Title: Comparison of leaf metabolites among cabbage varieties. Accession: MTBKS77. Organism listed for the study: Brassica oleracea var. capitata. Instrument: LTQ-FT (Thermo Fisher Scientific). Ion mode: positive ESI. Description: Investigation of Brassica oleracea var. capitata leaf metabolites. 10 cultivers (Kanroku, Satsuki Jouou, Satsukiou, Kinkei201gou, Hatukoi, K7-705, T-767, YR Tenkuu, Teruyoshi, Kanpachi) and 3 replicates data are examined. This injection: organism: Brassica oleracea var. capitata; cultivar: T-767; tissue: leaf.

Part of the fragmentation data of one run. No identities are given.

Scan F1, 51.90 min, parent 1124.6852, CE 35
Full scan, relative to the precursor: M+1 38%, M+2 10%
864.4750: 2
994.5824: 5
995.5851: 7
1037.6438: 2
1038.6385: 3
1065.6469: 63
1066.6079: 100
1067.6648: 3
1096.6078: 4
1105.6559: 14
1106.6506: 26

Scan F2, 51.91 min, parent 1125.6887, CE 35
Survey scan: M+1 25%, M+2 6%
864.5038: 2
995.6095: 7
996.6262: 5
1038.6196: 4
1039.6104: 3
1066.0740: 24
1066.6886: 100
1067.6379: 76
1096.6079: 4
1097.6721: 3
1106.6416: 26
1107.6696: 20

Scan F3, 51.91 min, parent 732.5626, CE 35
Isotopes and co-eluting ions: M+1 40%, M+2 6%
242.9931: 4
521.3559: 10
536.7969: 3
552.4146: 8
570.1788: 100
570.8236: 12
579.6452: 10
594.2843: 3
611.2195: 6
616.6230: 4
633.2108: 3
644.3159: 3
646.4929: 4
654.5069: 3
668.1049: 3
669.1080: 4
701.3348: 6
702.4847: 3
707.4616: 3
708.5118: 3
714.0557: 6
714.9190: 9

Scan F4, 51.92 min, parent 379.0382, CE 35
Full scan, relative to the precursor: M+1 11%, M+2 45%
309.9828: 29
310.9463: 100

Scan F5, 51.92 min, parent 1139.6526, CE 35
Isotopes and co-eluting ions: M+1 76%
1010.5994: 3
1053.5828: 3
1081.6138: 100
1082.6770: 2
1111.4940: 3
1121.5833: 39

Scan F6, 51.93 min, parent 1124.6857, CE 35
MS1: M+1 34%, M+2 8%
863.5560: 3
864.5297: 2
994.5662: 6
995.7117: 8
1037.6600: 3
1038.7097: 4
1065.6593: 68
1066.6204: 100
1095.6426: 3
1096.6396: 4
1105.6481: 18
1106.6301: 26

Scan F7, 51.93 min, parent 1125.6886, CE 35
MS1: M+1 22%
864.5901: 2
865.5787: 2
995.6132: 7
996.6331: 7
1038.6432: 2
1039.6267: 3
1066.6364: 88
1067.6434: 100
1096.6377: 3
1097.7495: 4
1106.5723: 16
1107.6479: 27

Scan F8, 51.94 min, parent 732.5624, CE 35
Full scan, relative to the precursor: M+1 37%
251.2772: 3
482.9418: 3
506.9068: 5
520.9581: 8
522.4571: 4
535.4437: 5
549.2331: 2
552.3791: 8
570.3443: 100
593.5916: 3
601.3560: 3
656.9576: 4
658.1114: 3
704.7438: 2
714.4844: 22
715.4341: 4
723.0348: 3

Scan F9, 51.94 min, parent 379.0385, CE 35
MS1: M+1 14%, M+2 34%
310.0053: 33
310.9738: 100

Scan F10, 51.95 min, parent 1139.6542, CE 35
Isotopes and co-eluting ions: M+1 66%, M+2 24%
1010.6086: 4
1053.7200: 3
1081.5974: 100
1111.5828: 2
1121.5862: 37

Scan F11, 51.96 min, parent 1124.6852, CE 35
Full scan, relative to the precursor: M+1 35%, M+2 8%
994.5702: 3
995.6460: 7
1038.4954: 5
1065.6713: 36
1066.6637: 100
1096.6561: 4
1105.7997: 10
1106.6484: 25

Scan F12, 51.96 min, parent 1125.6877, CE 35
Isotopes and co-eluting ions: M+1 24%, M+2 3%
864.6107: 3
995.6115: 6
996.6283: 6
1038.8000: 3
1039.6759: 4
1066.5952: 89
1067.6238: 100
1096.7108: 3
1097.6793: 4
1106.6617: 19
1107.6929: 27

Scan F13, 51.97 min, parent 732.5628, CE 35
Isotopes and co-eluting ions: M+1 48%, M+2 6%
337.7889: 5
344.0087: 7
424.1913: 7
424.8965: 8
452.2950: 12
453.3015: 19
481.4905: 5
503.6146: 5
505.3846: 9
518.0809: 8
521.3988: 14
537.6209: 5
542.4258: 7
552.5126: 15
570.4354: 100
575.3516: 5
610.9799: 10
620.3660: 6
638.6407: 6
689.8953: 5
711.3491: 5
714.5349: 25

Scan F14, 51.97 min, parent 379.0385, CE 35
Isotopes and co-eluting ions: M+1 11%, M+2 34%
310.0609: 43
310.9541: 100

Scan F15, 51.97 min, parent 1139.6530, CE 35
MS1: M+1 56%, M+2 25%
1010.5370: 4
1053.6589: 3
1081.6249: 100
1111.6057: 4
1121.5885: 41

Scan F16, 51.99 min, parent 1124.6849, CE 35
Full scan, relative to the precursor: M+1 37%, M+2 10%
863.4800: 2
899.6149: 2
994.5543: 5
995.5360: 7
1037.6523: 3
1038.6694: 4
1065.6597: 66
1066.6198: 100
1095.6760: 3
1096.6204: 4
1105.6570: 17
1106.6252: 24

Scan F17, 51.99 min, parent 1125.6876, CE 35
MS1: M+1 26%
900.6024: 2
995.1000: 3
995.7190: 5
996.6213: 7
1038.7397: 3
1039.6228: 3
1066.0483: 15
1066.7185: 85
1067.6545: 100
1096.5945: 3
1097.6782: 4
1106.6481: 22
1107.6616: 29

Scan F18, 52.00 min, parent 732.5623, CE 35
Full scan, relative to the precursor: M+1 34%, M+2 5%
431.4533: 5
453.2807: 11
464.3256: 3
468.1297: 4
499.4046: 3
520.2183: 11
521.6669: 7
552.5545: 27
570.4649: 100
575.5159: 8
588.4051: 5
617.1998: 3
620.0222: 8
622.2917: 3
643.4854: 8
659.0738: 12
668.1315: 5
672.2507: 10
676.4344: 6
704.8262: 8
708.4890: 7
715.1997: 14

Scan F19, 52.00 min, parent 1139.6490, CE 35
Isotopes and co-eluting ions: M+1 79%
914.4822: 2
1010.5708: 5
1053.5531: 4
1081.0319: 14
1081.6422: 100
1111.5815: 4
1121.5802: 47

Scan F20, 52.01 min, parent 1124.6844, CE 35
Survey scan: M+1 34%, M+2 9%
863.5487: 3
994.5854: 7
995.6542: 6
1037.6353: 4
1038.7109: 3
1065.6833: 100
1066.6174: 93
1095.6167: 3
1096.6920: 3
1105.6422: 23
1106.6628: 22

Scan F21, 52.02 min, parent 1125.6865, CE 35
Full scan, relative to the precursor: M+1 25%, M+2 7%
899.4540: 2
995.6158: 7
996.5375: 6
1038.9253: 3
1039.7336: 2
1065.9730: 14
1066.6592: 76
1067.6106: 100
1096.7622: 3
1097.6222: 4
1106.6138: 21
1107.7761: 28

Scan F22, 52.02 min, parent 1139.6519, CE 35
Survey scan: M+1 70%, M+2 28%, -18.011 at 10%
1010.5459: 3
1053.5461: 3
1081.5869: 100
1111.5554: 2
1121.6042: 37

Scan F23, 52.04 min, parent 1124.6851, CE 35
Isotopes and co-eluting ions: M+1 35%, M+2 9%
863.4186: 2
898.5852: 2
994.6254: 6
995.6816: 7
1037.7659: 4
1038.6635: 4
1065.6414: 88
1066.6306: 100
1095.7273: 3
1096.7729: 4
1105.6843: 21
1106.6594: 25

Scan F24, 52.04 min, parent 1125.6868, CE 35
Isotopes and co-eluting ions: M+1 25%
995.7285: 6
996.6370: 6
1039.6134: 4
1065.8311: 7
1066.6415: 67
1067.5875: 100
1096.6759: 2
1097.5938: 4
1106.6169: 16
1107.6490: 29

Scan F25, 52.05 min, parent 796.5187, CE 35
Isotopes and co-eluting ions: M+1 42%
315.2631: 8
321.3624: 7
335.1722: 24
431.4269: 16
434.0082: 10
501.5094: 33
517.3345: 22
518.1807: 10
519.3742: 22
520.1285: 10
581.3701: 29
583.4630: 100
617.0057: 14
691.4875: 9
727.4235: 9
743.4340: 10
745.2618: 11
745.8702: 8
746.9728: 11
760.3613: 7
778.3354: 33
787.1378: 10

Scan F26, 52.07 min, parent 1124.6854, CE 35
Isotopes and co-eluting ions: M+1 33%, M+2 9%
863.5631: 2
994.5808: 8
995.6445: 7
1037.6663: 4
1038.6650: 4
1065.6401: 100
1066.6411: 93
1095.6589: 3
1096.7200: 4
1105.6796: 23
1106.6600: 24

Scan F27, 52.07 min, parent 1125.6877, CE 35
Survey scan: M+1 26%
995.5801: 4
996.6882: 7
1039.6282: 4
1066.6045: 52
1067.6243: 100
1097.6110: 4
1106.8708: 11
1107.7094: 23

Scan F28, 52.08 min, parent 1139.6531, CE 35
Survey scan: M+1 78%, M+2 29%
1010.5920: 4
1053.5934: 3
1081.6017: 100
1121.6189: 40

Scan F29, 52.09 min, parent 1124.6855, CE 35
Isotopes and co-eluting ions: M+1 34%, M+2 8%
994.5465: 6
995.5850: 7
1037.6770: 2
1038.6602: 4
1065.6267: 74
1066.6238: 100
1095.6254: 3
1096.6318: 4
1105.6990: 18
1106.6616: 22

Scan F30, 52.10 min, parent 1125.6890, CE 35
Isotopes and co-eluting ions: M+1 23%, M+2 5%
995.7450: 6
996.6835: 5
1038.6045: 3
1039.6565: 4
1066.6282: 89
1067.6401: 100
1096.6462: 4
1097.6980: 4
1106.6368: 19
1107.6638: 26
